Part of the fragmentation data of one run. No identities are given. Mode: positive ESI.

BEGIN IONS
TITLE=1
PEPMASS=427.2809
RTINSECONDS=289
258.1695 100
380.2842 43
427.2848 41
225.0878 37
265.0884 28
198.1031 18
237.0882 18
346.2740 16
381.2822 16
223.0820 14
197.0964 14
205.0956 12
257.0430 12
307.1505 12
213.0966 12
213.0440 11
385.1523 11
359.1279 11
183.0767 11
241.0843 10
331.1521 10
215.1553 10
248.1201 10
347.0974 10
260.1431 9
277.2007 9
318.1236 9
384.2180 9
END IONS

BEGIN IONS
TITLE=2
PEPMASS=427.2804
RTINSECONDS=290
427.2782 100
380.2759 68
258.1715 48
225.0881 34
211.0804 31
344.1801 17
197.0644 16
237.0988 14
383.2556 14
218.1468 13
268.0875 11
212.0536 11
301.1643 11
179.0785 10
337.0867 10
386.0704 10
197.0962 10
249.0614 10
305.1171 10
191.1133 9
272.0344 9
366.1551 9
386.2110 9
219.0343 9
318.1155 9
247.1259 9
331.0716 9
377.1169 9
END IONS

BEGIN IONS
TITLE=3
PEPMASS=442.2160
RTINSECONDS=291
359.0862 100
341.0758 46
360.0867 36
332.1388 18
343.0754 15
304.1392 14
342.0827 13
342.1577 12
225.0894 10
362.0846 8
431.2035 8
442.2212 8
415.2079 8
269.1042 8
384.2009 7
356.1538 7
358.1525 6
257.1046 6
405.1515 5
217.1040 5
288.1800 5
197.0679 5
361.0970 5
185.0813 5
333.1463 5
387.1925 5
270.1201 4
264.0585 4
END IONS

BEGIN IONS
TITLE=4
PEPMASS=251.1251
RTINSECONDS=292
234.1228 100
249.1505 72
215.0865 54
201.0072 49
225.0251 45
235.1301 44
210.1233 41
222.0957 41
218.0920 40
205.1057 39
231.1065 38
247.0472 36
213.0621 33
249.2292 33
220.1227 32
174.1045 30
175.9979 28
200.1161 27
233.1056 25
237.0082 24
219.1809 23
245.1002 16
END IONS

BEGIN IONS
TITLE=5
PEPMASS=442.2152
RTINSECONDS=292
359.0879 100
341.0753 26
360.0901 22
332.1408 13
251.1304 7
344.1425 6
361.0848 6
253.1876 6
257.1164 4
308.1186 4
366.1891 4
221.1555 4
248.1176 4
217.1348 4
246.1458 4
330.3036 4
271.2383 4
431.2120 4
333.1484 4
215.1337 3
403.2516 3
305.0932 3
386.1968 3
188.0750 3
235.0988 3
268.0473 3
182.0359 3
276.1556 3
END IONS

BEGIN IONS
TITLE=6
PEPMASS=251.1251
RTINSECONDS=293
202.1595 100
220.1109 81
233.0567 78
239.1610 74
215.0895 73
206.0970 64
217.0816 62
219.1785 62
196.1018 59
216.1108 32
END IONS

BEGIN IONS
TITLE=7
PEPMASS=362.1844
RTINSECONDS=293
221.0349 100
185.0113 95
203.0226 77
285.1018 67
257.1223 63
248.1152 51
267.0930 35
285.0667 23
351.1485 22
331.0686 22
303.1077 21
303.0721 18
286.1056 14
202.0812 11
186.0117 10
239.0466 10
233.9618 10
360.2328 9
170.9963 9
196.0842 9
213.0926 8
276.1406 8
222.0336 8
317.2220 8
259.0641 8
167.0030 8
193.0808 8
215.1142 8
END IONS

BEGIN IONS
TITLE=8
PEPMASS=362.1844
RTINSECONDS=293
185.0108 100
203.0231 96
285.1002 80
221.0347 74
303.1102 51
267.0902 39
248.1168 35
167.0007 29
204.0277 20
331.0743 19
257.1207 19
184.0718 16
285.0604 13
225.0870 12
360.2379 12
343.1309 9
330.2009 9
216.0828 9
339.1390 9
225.0211 9
213.0925 8
182.0679 8
300.0748 8
202.0811 8
207.0842 8
279.2022 8
271.1122 8
183.1909 8
END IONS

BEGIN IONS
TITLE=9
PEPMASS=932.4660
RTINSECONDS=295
746.3618 100
445.2227 70
747.3675 52
302.1472 47
932.4630 39
904.4724 26
446.2216 22
905.4765 20
332.1395 15
634.2825 11
748.3793 11
654.3056 11
333.1444 8
542.2745 8
845.4446 8
441.2005 8
728.3610 7
873.4148 7
820.3967 7
575.2650 7
791.3712 7
303.1552 6
821.3859 6
304.1473 5
875.4468 5
819.3793 5
633.2828 5
486.2176 5
END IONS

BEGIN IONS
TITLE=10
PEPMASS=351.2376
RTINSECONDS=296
302.2173 100
245.1639 75
231.1848 57
175.1200 45
217.1691 37
285.1913 31
273.1619 26
203.1176 26
241.1905 18
303.2184 18
287.1741 18
185.1011 15
233.1639 13
232.1866 12
323.2071 11
261.1582 10
274.1624 9
271.1403 9
253.1659 9
333.1729 8
222.1543 7
241.0881 5
189.1018 5
259.1772 5
204.1172 5
243.1508 5
176.1220 4
246.1691 4
END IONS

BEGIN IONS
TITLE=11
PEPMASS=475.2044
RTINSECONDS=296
225.0911 100
197.0963 38
270.0569 26
376.0975 16
226.0914 10
475.2018 6
198.0975 5
324.1921 4
333.1671 4
272.0554 3
377.1025 3
461.2383 3
351.1286 3
179.0827 3
363.2247 3
444.2664 3
248.1537 3
352.0676 3
181.0642 2
260.1064 2
360.1326 2
332.1342 2
241.0850 2
271.0632 2
265.1009 2
224.1208 2
268.1237 2
434.0537 2
END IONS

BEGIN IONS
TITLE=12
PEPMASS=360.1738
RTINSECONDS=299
244.1140 100
237.1273 90
360.1768 63
315.1727 43
245.1146 26
316.1736 19
230.0939 17
243.1050 15
233.1545 10
210.0665 7
231.1259 6
263.1647 6
320.0843 6
197.0567 6
232.1157 6
174.0390 6
191.0296 5
189.0447 5
238.1308 5
216.1164 5
287.1783 5
214.0771 5
178.0732 5
296.0662 5
301.1071 5
198.0964 5
268.1195 5
207.1690 5
END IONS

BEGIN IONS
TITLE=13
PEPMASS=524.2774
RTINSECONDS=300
213.0898 100
225.0896 64
331.1292 44
312.1965 34
319.1328 32
257.1114 15
197.0969 13
524.2802 12
226.0918 11
332.1358 10
214.0908 10
206.1512 9
265.0888 8
401.1455 7
266.1470 7
195.0795 6
236.1477 5
227.0928 5
508.3280 5
189.0391 5
425.1831 5
313.2035 5
404.0773 4
320.1343 4
211.0770 4
317.1098 4
271.1214 4
210.0666 4
END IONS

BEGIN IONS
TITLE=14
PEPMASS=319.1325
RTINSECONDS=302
213.0885 100
185.0952 24
214.0939 15
225.0861 11
195.0831 10
198.0994 10
253.1922 10
201.1621 6
194.0703 6
169.1010 6
167.1079 6
171.0766 6
197.0582 5
211.1478 5
170.0727 5
243.2095 5
226.1004 5
223.1458 4
190.1382 4
207.0676 4
256.1372 4
187.1130 4
243.1355 4
271.2014 4
317.1898 4
186.1030 4
175.1080 4
197.1265 4
END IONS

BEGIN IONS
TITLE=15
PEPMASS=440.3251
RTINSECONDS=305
225.1944 100
226.1982 17
209.1017 12
420.1666 9
195.0977 8
227.1061 8
336.2652 8
419.1707 8
225.0880 7
365.0653 7
320.1675 7
343.1264 7
344.1298 7
247.1819 7
285.1514 7
219.1119 6
319.1496 6
276.1242 6
217.0592 6
386.0888 6
404.0711 6
236.0827 6
214.1049 6
195.0425 6
305.1104 6
237.0879 5
181.0931 5
216.1372 5
END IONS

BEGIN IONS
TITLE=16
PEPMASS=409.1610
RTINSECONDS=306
409.1615 100
294.0796 25
258.0832 21
266.0881 15
239.0634 15
219.0857 14
237.0309 14
264.0974 14
199.1426 14
350.2752 13
327.2025 13
266.0485 13
178.0701 12
240.2030 12
237.0927 12
259.0850 12
343.1341 12
390.1438 12
193.0795 11
279.0740 11
310.2365 11
237.0794 11
317.1844 11
197.0285 11
197.1522 11
311.3150 11
363.3203 11
303.1401 11
END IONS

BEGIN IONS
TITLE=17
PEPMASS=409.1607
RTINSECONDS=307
409.1605 100
340.1160 29
182.0798 27
233.0950 26
393.2314 23
213.1363 23
371.1395 21
336.2433 21
243.0988 21
339.2609 21
247.0938 21
186.1044 20
329.1293 20
202.0774 19
283.2387 19
345.1219 19
306.1719 19
321.1993 19
291.0612 18
217.0836 18
260.9682 18
373.1803 18
272.2155 17
376.1603 17
249.1366 16
293.1649 16
203.0948 16
303.0418 16
END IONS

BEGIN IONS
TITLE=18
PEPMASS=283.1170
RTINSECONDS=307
281.2044 100
201.1405 97
206.1531 94
269.1725 87
215.0929 86
239.0615 81
265.1602 79
223.1373 76
235.1537 73
215.1488 70
224.1733 67
219.1315 67
195.1393 65
254.1535 64
187.0598 64
236.0987 64
221.1288 62
225.1599 61
232.0837 61
168.0915 60
203.0922 59
232.1240 59
236.1642 58
219.1692 56
174.1117 54
184.1216 54
212.9672 54
239.0921 54
END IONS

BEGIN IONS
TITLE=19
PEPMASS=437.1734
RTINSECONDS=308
437.1743 100
419.1622 78
213.0887 60
420.1715 40
225.0884 36
210.0706 31
237.0905 29
343.1360 28
223.0719 28
434.2055 26
331.1290 24
227.1059 23
199.9633 23
363.0946 23
329.1092 21
339.1617 20
291.1205 19
194.0663 18
207.1510 18
364.1661 17
392.1554 16
276.1703 16
186.1045 16
253.2010 16
269.1407 16
285.1872 15
401.2808 15
355.1642 15
END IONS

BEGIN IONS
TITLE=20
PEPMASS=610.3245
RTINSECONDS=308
469.2467 100
497.2446 50
370.1761 38
224.0737 24
398.1666 22
470.2491 17
287.1014 11
471.2405 10
498.2434 10
285.1248 8
499.2403 7
384.1895 7
371.1768 5
225.0867 5
548.2730 4
226.0665 4
385.1955 4
560.2670 4
412.1898 4
183.1131 4
242.0880 4
440.7705 3
304.1187 3
541.1666 3
239.0822 3
414.1849 3
607.2734 3
574.2460 3
END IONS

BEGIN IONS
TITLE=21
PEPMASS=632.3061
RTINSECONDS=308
632.3062 100
437.1770 3
237.0873 3
425.1725 2
432.1718 2
605.3051 2
617.3777 1
394.1401 1
525.2078 1
281.1979 1
329.2071 1
348.1479 1
267.0814 1
240.0455 1
349.1968 1
405.1428 1
397.1819 1
319.1479 1
324.2041 1
535.1718 1
267.1208 1
304.1648 1
332.1292 1
569.3419 1
604.3257 1
388.2506 1
510.1249 1
466.1763 1
END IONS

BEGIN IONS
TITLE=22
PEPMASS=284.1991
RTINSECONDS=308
284.2013 100
177.0913 42
219.1359 41
228.1363 19
227.1254 7
191.1044 5
178.0925 4
200.1640 4
254.1503 4
192.1073 4
268.1699 4
194.1166 4
211.0733 4
203.0634 4
244.1400 4
226.1596 3
177.1507 3
211.0229 3
214.1498 3
211.1161 3
266.1963 3
181.0632 3
192.1431 3
282.2132 3
258.0906 3
207.1484 2
189.1277 2
206.1525 2
END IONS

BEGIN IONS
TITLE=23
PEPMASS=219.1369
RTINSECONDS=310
177.0867 100
178.0944 27
191.1056 18
169.1020 17
183.0672 16
179.9875 10
192.1036 9
202.1641 6
177.1485 5
190.8994 4
END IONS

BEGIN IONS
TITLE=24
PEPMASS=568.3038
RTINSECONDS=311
225.0904 100
437.1759 96
324.1916 66
419.1691 64
438.1781 61
331.1281 58
439.1824 33
536.2884 32
312.1924 29
325.1983 27
537.2674 24
226.0898 23
423.1561 22
213.0895 21
329.1127 21
267.0362 20
197.0963 19
343.1427 19
409.2878 19
243.1070 18
566.2903 17
232.1778 17
566.2260 17
468.2801 17
333.1583 17
438.2671 16
456.2795 16
391.0981 15
END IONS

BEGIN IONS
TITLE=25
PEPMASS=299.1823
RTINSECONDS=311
203.1425 100
239.1360 21
216.1447 20
299.1822 19
215.1559 19
198.1342 18
205.1008 17
221.1136 17
257.1999 17
193.1395 16
196.0817 16
236.1811 16
288.0608 16
209.0453 15
282.0544 15
266.0615 15
203.0897 15
215.0115 15
241.1238 15
273.1580 14
297.2406 14
243.9947 14
200.0709 13
241.1802 13
252.0449 13
188.1139 13
195.0961 13
207.9738 13
END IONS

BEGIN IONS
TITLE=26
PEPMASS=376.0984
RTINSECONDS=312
197.0947 100
244.1123 68
179.0842 43
292.1313 40
225.0869 36
358.1547 32
183.0813 31
360.1776 28
181.0613 26
226.0935 25
199.1467 24
275.2232 24
229.0905 22
182.0697 22
260.1021 21
359.1612 21
373.3163 18
245.1054 18
273.0783 17
193.0158 16
207.0809 16
290.2109 15
215.0792 15
217.0969 15
239.1417 15
355.2090 15
325.2222 15
323.1512 14
END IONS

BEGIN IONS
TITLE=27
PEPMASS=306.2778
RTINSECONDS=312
232.0226 100
260.0185 77
234.0198 35
213.1260 21
215.0786 19
170.9714 19
238.2164 18
166.9816 17
278.1903 17
245.0779 16
233.0240 15
216.0882 14
247.0767 14
245.1590 13
288.2843 11
227.1497 11
304.2675 10
213.0722 9
226.1513 9
169.9839 6
263.0915 5
181.0501 5
END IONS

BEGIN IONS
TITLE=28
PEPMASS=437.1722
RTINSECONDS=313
419.1647 100
437.1720 45
329.1164 38
343.1259 37
211.0724 26
331.1399 26
210.0666 26
225.0881 24
420.1589 21
213.0884 21
226.0923 21
237.0869 17
317.1105 15
330.1248 14
227.2221 13
421.1684 13
363.1445 12
313.1197 12
225.1325 12
301.1171 11
195.0847 11
199.0102 11
292.0784 11
416.3076 11
332.1320 10
239.1031 10
380.2653 10
212.0747 10
END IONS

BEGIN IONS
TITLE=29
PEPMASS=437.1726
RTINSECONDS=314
331.1290 100
419.1664 73
437.1673 62
420.1638 40
363.0918 35
329.1136 31
211.0739 31
343.1351 29
225.0971 26
223.0744 25
237.0889 24
265.0633 22
332.1354 22
317.1151 21
295.1066 20
220.0887 19
378.2075 19
421.1616 18
193.1581 17
307.0039 17
313.1337 17
235.0757 16
353.0641 16
379.7453 16
199.0644 15
302.0866 15
365.2372 15
357.0774 15
END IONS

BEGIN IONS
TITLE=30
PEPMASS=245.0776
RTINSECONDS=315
228.0874 100
191.0768 33
226.0807 23
227.0838 23
229.0996 22
204.0931 19
214.0485 17
210.0463 16
211.0603 16
199.1149 14
202.0691 14
205.0900 13
190.0772 12
200.0674 11
198.0938 10
201.8628 10
230.1039 10
215.0845 9
203.0784 9
205.9416 9
200.1006 6
185.0394 5
END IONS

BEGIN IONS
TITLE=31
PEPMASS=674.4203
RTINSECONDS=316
674.4187 100
500.3090 48
501.3178 13
185.0988 10
302.2136 6
630.4241 5
285.1936 5
409.1595 4
437.1768 3
672.3004 3
175.1168 3
345.2165 3
476.4323 3
230.1039 3
613.4182 3
346.2185 3
449.1738 3
451.1635 3
229.0916 3
544.2328 3
629.4202 3
316.1553 3
464.2733 3
272.1149 3
383.1154 3
407.1754 2
253.1626 2
363.1913 2
END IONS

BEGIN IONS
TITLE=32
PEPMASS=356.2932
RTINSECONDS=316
213.0901 100
316.2345 25
225.0986 23
257.1883 18
211.0743 17
226.0966 17
185.0993 15
199.0726 13
217.1679 12
214.0912 11
203.0797 11
218.1008 11
317.2446 11
230.0822 10
170.0765 10
186.1260 9
267.0949 9
187.1419 9
256.1643 8
271.0996 8
356.2979 8
344.1967 8
332.0206 8
231.1828 8
273.2268 8
277.1951 8
229.1087 7
191.0814 7
END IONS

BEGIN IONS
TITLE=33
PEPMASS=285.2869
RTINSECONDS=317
240.2318 100
241.2330 16
283.0360 4
183.1689 3
285.2877 3
END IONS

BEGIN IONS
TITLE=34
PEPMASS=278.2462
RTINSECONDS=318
243.0799 100
261.0878 89
215.0837 80
244.0881 74
276.1756 39
233.0975 32
233.1900 30
216.0882 26
202.0793 16
217.0995 12
213.0672 12
276.2758 10
245.0879 10
276.0750 9
203.0844 8
260.0789 8
232.0892 8
234.1944 7
262.0921 7
177.1224 7
220.0880 6
235.1951 6
218.0981 6
199.1384 6
205.0911 6
196.1250 6
201.0700 5
217.0679 5
END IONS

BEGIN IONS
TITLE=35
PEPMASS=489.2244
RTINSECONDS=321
249.1124 100
331.1340 18
369.1314 15
344.3362 14
235.0678 14
227.1044 14
247.1276 13
219.0162 13
175.0067 12
354.2751 12
282.1469 12
326.1940 12
359.0921 12
226.0997 12
318.1797 11
194.0812 11
293.2215 11
374.1467 11
439.3722 11
257.1136 11
203.1066 11
334.1502 11
197.1329 10
270.1352 10
212.0810 10
468.2249 10
287.1921 10
165.9628 9
END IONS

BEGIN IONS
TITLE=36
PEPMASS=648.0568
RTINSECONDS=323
231.0145 100
409.1588 36
251.0660 26
309.9944 17
382.0251 13
232.0126 13
410.1599 12
299.0284 11
646.3186 11
397.0942 10
370.0260 10
192.0395 10
233.0274 10
564.0824 9
336.1092 8
221.0693 8
399.1120 8
321.0676 8
222.0765 8
167.9909 7
646.4205 6
315.0230 6
277.0806 6
252.0659 6
353.1048 6
213.0871 6
187.0526 6
198.0305 6
END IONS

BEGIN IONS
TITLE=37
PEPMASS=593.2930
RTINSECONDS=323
221.0803 100
245.1148 98
203.0709 54
217.1197 43
175.0731 30
199.1077 27
227.1053 20
263.1261 20
202.1305 19
231.1414 18
201.1239 17
235.1304 17
191.1025 17
409.1637 15
218.1226 13
204.0730 13
173.1292 12
298.1616 12
281.1310 11
246.1215 11
205.1177 10
428.2736 10
203.1033 10
189.1277 9
207.0314 9
232.1379 9
331.1227 8
190.1686 8
END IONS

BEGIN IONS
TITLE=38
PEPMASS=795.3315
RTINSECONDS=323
409.1589 100
410.1617 21
791.5009 11
792.4990 9
411.1713 8
793.5118 6
342.2005 4
537.1807 4
325.1289 3
469.1228 3
409.2498 3
423.1046 3
425.1627 3
568.3011 3
285.1561 3
411.0828 3
386.2033 3
402.2693 3
594.4034 3
422.1169 3
497.6921 3
438.1924 2
536.2688 2
324.1881 2
351.0874 2
420.0847 2
256.1302 2
359.2181 2
END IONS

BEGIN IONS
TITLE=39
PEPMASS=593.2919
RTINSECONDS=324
221.0795 100
217.1212 81
245.1124 72
263.1276 68
199.1098 43
227.1057 28
218.1265 26
201.1231 23
189.1284 22
203.1045 21
282.1417 19
185.0939 17
385.2237 17
203.0664 16
451.2884 14
183.1132 14
204.0724 13
231.1427 13
237.0852 13
235.1328 13
190.1349 13
546.2811 12
191.1109 12
281.1357 12
171.1141 12
217.0891 11
341.0914 11
471.2184 11
END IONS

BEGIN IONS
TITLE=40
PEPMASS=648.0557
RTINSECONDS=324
231.0133 100
409.1577 37
646.3160 22
251.0679 22
299.0305 19
167.9968 18
410.1669 15
168.9911 15
355.1666 13
198.9879 12
183.0089 11
423.1547 11
381.0935 10
210.0650 10
327.1101 10
215.0376 10
311.0035 9
223.1414 9
530.0862 9
202.0564 9
273.0162 9
300.0310 9
302.0817 9
178.0546 9
335.0974 9
312.1145 9
221.0786 8
342.1113 8
END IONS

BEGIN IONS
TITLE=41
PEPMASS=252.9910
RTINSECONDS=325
199.9628 100
198.9556 66
166.9819 49
165.9759 13
207.0684 13
211.0261 11
200.9534 11
201.9628 10
218.0557 9
215.1339 8
211.1146 7
236.1356 7
205.0963 7
192.1083 7
176.0658 6
193.0243 6
193.0972 6
225.9850 6
251.0214 6
END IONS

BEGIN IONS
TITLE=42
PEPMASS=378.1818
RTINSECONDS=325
244.1107 100
360.1694 49
197.0980 13
243.1012 8
245.1169 7
361.1750 7
378.1849 7
376.2115 6
230.0983 5
267.0993 4
242.0933 4
219.1170 4
245.0738 4
225.0906 4
196.1092 4
181.0673 3
191.0755 3
229.1005 3
294.2536 3
204.0259 3
195.1215 3
351.2166 3
171.1054 3
246.0953 2
217.1007 2
222.0994 2
293.1807 2
268.1057 2
END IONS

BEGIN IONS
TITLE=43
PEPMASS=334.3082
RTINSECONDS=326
334.3075 100
240.2309 28
271.2057 13
185.1296 13
332.2389 9
241.2330 7
197.1351 7
190.0810 7
250.1577 6
191.1409 6
264.2636 6
213.1330 5
269.1828 5
195.0766 4
195.1235 4
233.1588 4
176.1523 4
225.0922 4
231.1727 4
288.1935 4
291.0762 4
259.2054 4
197.0918 4
311.0910 4
221.1638 4
241.0909 4
299.0826 4
248.1290 4
END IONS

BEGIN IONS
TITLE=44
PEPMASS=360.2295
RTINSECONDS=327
237.1255 100
315.1731 22
238.1301 12
209.1341 8
316.1783 5
181.0970 4
209.0920 4
273.2008 3
259.1768 3
213.0904 3
225.1962 2
END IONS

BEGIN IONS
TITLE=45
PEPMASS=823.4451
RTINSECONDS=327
302.1478 100
409.2215 87
381.2244 32
522.3027 30
410.2276 21
303.1521 15
494.3018 14
296.1378 13
682.3632 11
415.2309 11
523.3030 8
795.4528 8
823.4440 7
298.1562 7
268.1449 7
382.2220 6
710.3704 6
429.1812 5
711.3785 5
796.4481 5
310.1479 5
724.3749 5
441.2011 5
411.2263 5
206.0935 5
205.0931 4
370.2014 4
524.3102 4
END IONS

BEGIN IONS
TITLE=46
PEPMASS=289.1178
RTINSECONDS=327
287.2571 100
216.0960 85
207.1839 67
187.0719 41
260.2032 37
219.0183 36
231.1142 35
242.2508 33
273.1514 32
251.1094 32
185.0428 31
247.2106 29
287.1059 28
237.0770 28
202.0995 27
227.1794 27
246.0787 26
209.0954 25
208.1831 23
218.1727 23
221.0619 22
275.0496 21
208.1162 20
202.1537 14
265.0540 12
212.9768 10
257.0282 9
END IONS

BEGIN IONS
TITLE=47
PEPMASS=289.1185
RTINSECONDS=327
207.1822 100
287.2518 80
217.0876 67
211.1431 63
231.1161 60
243.0181 54
245.0482 52
269.1025 51
287.1046 43
198.1433 39
202.9829 39
232.1616 38
243.1299 37
215.1547 36
195.1109 36
213.0906 34
253.0414 33
225.1270 32
275.0498 32
231.2263 32
210.1519 31
247.0975 31
190.9922 31
287.1438 29
229.1013 29
200.0636 28
242.2435 27
262.1182 27
END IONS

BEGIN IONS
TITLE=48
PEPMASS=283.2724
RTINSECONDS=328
254.2462 100
240.2296 53
255.2489 14
229.1004 7
226.0814 5
217.0950 5
214.2151 5
215.2152 5
192.0893 4
249.1205 4
226.1208 4
227.1559 4
242.2389 4
221.1003 4
241.2315 4
200.2019 4
222.0941 3
187.1444 3
179.0825 3
248.0797 3
238.2551 3
261.1364 3
281.1905 2
216.0821 2
181.1001 2
197.0894 2
END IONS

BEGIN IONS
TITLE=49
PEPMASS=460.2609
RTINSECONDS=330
244.1106 100
360.1714 36
245.1145 13
361.1784 10
460.2575 8
326.1836 6
246.1175 6
214.0887 5
362.1978 4
327.1861 4
225.0978 3
247.1189 3
364.2502 3
197.0971 3
178.0786 3
378.3345 3
207.1010 3
358.1485 3
200.2472 3
386.6627 3
243.1260 3
255.1012 3
297.1815 3
283.1985 3
290.0234 3
213.0898 3
261.0949 2
355.1538 2
END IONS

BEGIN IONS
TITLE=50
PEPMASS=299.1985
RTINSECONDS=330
299.1973 100
284.1749 29
197.1315 18
211.1479 11
253.1922 11
185.1292 5
238.1710 4
223.1452 4
285.1786 4
198.1367 4
254.1969 3
169.0997 3
183.1161 3
193.1202 3
195.1164 2
239.1769 2
209.1297 2
240.2305 2
269.1470 2
282.1936 2
240.1813 1
210.1339 1
225.1581 1
211.0357 1
283.1670 1
189.1686 1
282.1220 1
251.1737 1
END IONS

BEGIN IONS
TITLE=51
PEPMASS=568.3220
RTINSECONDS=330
284.1502 100
265.1568 73
238.1424 62
241.1568 53
223.1452 43
403.2518 38
251.1355 31
266.1608 30
267.1694 30
251.0717 23
181.0975 21
211.0720 21
550.3079 21
283.1712 21
225.1303 21
194.1105 21
253.1507 20
404.2640 19
331.1253 18
375.2653 18
320.2082 18
393.2765 17
422.2686 17
285.1602 17
207.1138 16
347.2386 16
437.2096 15
439.2697 15
END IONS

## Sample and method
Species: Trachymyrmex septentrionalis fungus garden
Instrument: maXis
Study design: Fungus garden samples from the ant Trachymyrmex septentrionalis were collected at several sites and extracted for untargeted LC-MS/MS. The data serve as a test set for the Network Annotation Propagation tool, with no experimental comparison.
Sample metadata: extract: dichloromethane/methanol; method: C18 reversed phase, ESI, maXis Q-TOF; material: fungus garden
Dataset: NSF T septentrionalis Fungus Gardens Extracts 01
